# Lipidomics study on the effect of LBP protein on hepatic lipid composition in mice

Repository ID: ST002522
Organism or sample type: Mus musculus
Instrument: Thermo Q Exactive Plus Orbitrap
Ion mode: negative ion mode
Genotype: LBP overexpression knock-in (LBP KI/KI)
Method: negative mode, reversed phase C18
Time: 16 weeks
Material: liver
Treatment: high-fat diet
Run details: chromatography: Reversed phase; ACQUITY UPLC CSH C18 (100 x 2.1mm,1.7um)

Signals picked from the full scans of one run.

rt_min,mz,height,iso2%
16.01,1399.9562,9.4e4,-
16.01,469.1069,6.1e4,-
16.01,512.1630,5.7e4,-
16.01,572.1745,5.1e4,-
16.01,392.8929,4.8e4,-
16.04,333.1330,2.6e5,-
16.04,1541.9564,2.0e5,41
16.04,1143.5999,1.7e5,-
16.04,1609.9409,8.8e4,-
16.04,412.8495,6.1e4,-
16.04,270.7988,5.9e4,-
16.04,200.9382,5.0e4,-
16.04,283.7761,4.7e4,-
16.04,1531.9251,4.5e4,-
16.06,1500.9849,1.3e5,-
16.06,358.6979,8.9e4,-
16.06,502.1342,4.7e4,-
16.06,540.8180,3.9e4,-
16.08,313.8635,9.2e4,-
16.08,455.0988,7.9e4,-
16.08,746.4826,4.4e4,-
16.11,266.0188,4.4e4,-
16.11,508.8729,3.9e4,-
16.13,281.1737,6.0e4,-
16.13,275.1481,5.8e4,-
16.13,214.9889,4.4e4,-
16.13,416.8437,3.8e4,-
16.15,334.1365,4.4e4,-
16.18,964.7834,4.5e4,-
16.20,948.7977,3.0e5,27
16.22,974.8131,1.8e5,33
16.22,207.8349,5.6e4,-
16.22,217.9964,4.9e4,-
16.22,229.1788,4.6e4,-
16.24,299.9169,2.2e5,-
16.24,214.9981,1.5e5,-
16.24,249.1476,4.7e4,-
16.24,207.8679,4.3e4,-
16.24,209.0795,4.2e4,-
16.27,586.6852,1.3e5,-
16.27,323.1042,7.0e4,-
16.27,270.7991,5.3e4,-
16.27,208.9427,4.6e4,-
16.27,436.8917,4.2e4,-
16.29,439.8852,1.7e5,-
16.31,1401.9703,1.6e5,37
16.31,1450.9718,1.6e5,-
16.31,1455.0033,1.4e5,-
16.31,1423.9488,6.6e4,-
16.31,390.8895,4.1e4,-
16.34,805.6186,1.6e5,40
16.34,207.0644,1.0e5,-
16.34,415.0392,6.2e4,-
16.34,317.9631,4.5e4,-
16.36,988.8281,6.4e4,-
16.38,848.7662,2.6e5,-
16.38,325.2359,4.6e4,-
16.41,874.7822,1.8e5,-
16.41,926.8119,7.0e4,-
16.41,215.1633,6.0e4,-
16.41,429.1478,4.0e4,-
16.41,336.8916,3.9e4,-
16.43,900.7969,1.2e5,-
16.43,239.1270,6.6e4,-
16.43,288.9343,4.4e4,-
16.43,239.1635,3.8e4,-
16.45,402.8821,1.3e5,-
16.45,299.9583,8.6e4,-
16.45,253.9531,4.6e4,-
16.45,237.1114,3.8e4,-
16.47,336.9392,9.1e4,-
16.47,303.1428,6.1e4,-
16.47,231.1219,4.9e4,-
16.47,297.1685,4.9e4,-
16.47,364.7304,3.9e4,-
16.47,268.9522,3.9e4,-
16.50,344.1329,1.5e5,-
16.50,230.0471,8.2e4,-
16.50,226.0886,5.4e4,-
16.50,215.0272,5.3e4,-
16.50,213.9020,4.0e4,-
16.50,204.9549,3.9e4,-
16.52,377.2701,2.5e5,-
16.52,216.0047,1.8e5,-
16.52,236.1035,1.2e5,-
16.52,491.3560,1.0e5,-
16.52,231.0027,6.1e4,-
16.52,299.2205,4.9e4,-
16.52,203.0906,4.5e4,-
16.52,306.0921,4.0e4,-
16.52,295.1529,3.9e4,-
16.54,379.2658,2.9e5,-
16.54,1403.9856,1.2e5,49
16.54,285.9064,1.1e5,-
16.54,404.9260,8.8e4,-
16.54,215.0640,6.7e4,-
16.54,327.2518,4.0e4,-
16.57,297.2049,6.6e4,-
16.57,338.1949,4.9e4,-
16.57,401.1395,3.9e4,-
16.57,310.2081,3.8e4,-
16.59,255.1945,6.6e4,-
16.59,289.1272,6.2e4,-
16.59,227.1632,5.5e4,-
16.59,299.1478,4.0e4,-
16.61,512.1628,4.6e4,-
16.61,401.1202,4.0e4,-
16.64,211.8808,2.8e5,-
16.64,262.8779,1.9e5,-
16.64,520.9063,9.4e4,-
16.64,522.1916,7.0e4,-
16.64,442.8905,6.2e4,-
16.64,1450.9701,4.3e4,-
16.66,374.9039,6.8e4,-
16.66,323.1041,6.1e4,-
16.66,253.1789,4.0e4,-
16.68,268.0052,4.7e4,-
16.68,203.8730,4.6e4,-
16.68,253.1060,4.4e4,-
16.68,285.1322,4.0e4,-
16.70,361.1606,2.2e5,-
16.70,207.1007,5.7e4,-
16.70,225.0748,4.4e4,-
16.73,990.8434,1.8e5,-
16.73,954.8441,1.6e5,-
16.73,892.7834,9.4e4,-
16.73,289.1635,4.1e4,-
16.73,458.3174,4.0e4,-
16.75,249.1476,5.3e4,-
16.75,269.1375,5.3e4,-
16.75,225.1475,5.2e4,-
16.75,283.2258,4.8e4,-
16.75,259.1166,4.3e4,-
16.75,223.0264,4.1e4,-
16.75,232.0427,4.0e4,-
16.77,217.1060,6.0e4,-
16.77,209.9250,5.0e4,-
16.79,901.7453,8.4e4,-
16.79,214.9502,6.6e4,-
16.79,296.2291,5.3e4,-
16.79,253.2152,4.3e4,-
16.82,405.2649,9.6e4,-
16.84,242.1743,1.3e5,-
16.84,257.9113,4.5e4,-
16.84,835.6105,4.2e4,-
16.86,239.9010,2.7e5,-
16.86,221.0228,1.7e5,-
16.86,942.8439,6.5e4,-
16.86,209.1164,4.6e4,-
16.86,284.1928,4.5e4,-
16.89,890.8132,3.1e5,-
16.89,916.8290,1.9e5,-
16.89,253.1426,4.7e4,-
16.89,256.2343,4.1e4,-
16.89,501.3668,4.0e4,-
16.91,361.1607,2.7e5,-
16.91,374.9687,3.9e4,-
16.93,384.9326,2.7e5,-
16.93,223.1321,4.7e4,-
16.93,254.9149,4.6e4,-
16.93,429.1479,4.0e4,-
16.95,225.9581,8.4e4,-
16.98,452.9195,2.8e5,-
16.98,333.1330,2.5e5,-
16.98,435.8909,1.5e5,-
16.98,306.9169,1.5e5,-
16.98,371.8983,1.4e5,-
16.98,439.8853,1.0e5,-
16.98,520.9066,1.0e5,-
16.98,446.9029,9.4e4,-
16.98,503.8783,7.6e4,-
16.98,377.0829,6.3e4,-
16.98,588.8946,6.1e4,-
16.98,323.1043,5.4e4,-
16.98,214.9478,5.1e4,-
16.98,368.8875,5.1e4,-
16.98,512.1630,5.1e4,-
16.98,308.9140,5.0e4,-
16.98,357.8756,4.7e4,-
17.00,299.9168,2.0e5,-
17.00,238.9298,1.0e5,-
17.00,384.8589,9.6e4,-
17.00,213.0132,7.3e4,-
17.00,455.0987,6.3e4,-
17.00,375.8751,5.2e4,-
17.00,468.8932,5.0e4,-
17.00,921.7077,4.4e4,-
17.00,385.9501,4.3e4,-
17.02,243.1218,9.0e4,-
17.02,215.0665,7.5e4,-
17.02,214.9921,6.9e4,-
17.02,492.3585,5.1e4,-
17.02,220.1447,4.0e4,-
17.02,403.1362,3.9e4,-
17.05,216.0046,1.9e5,-
17.05,202.0127,8.2e4,-
17.05,228.1585,6.3e4,-
17.05,316.0340,6.1e4,-
17.05,279.2308,4.8e4,-
17.05,273.1324,4.7e4,-
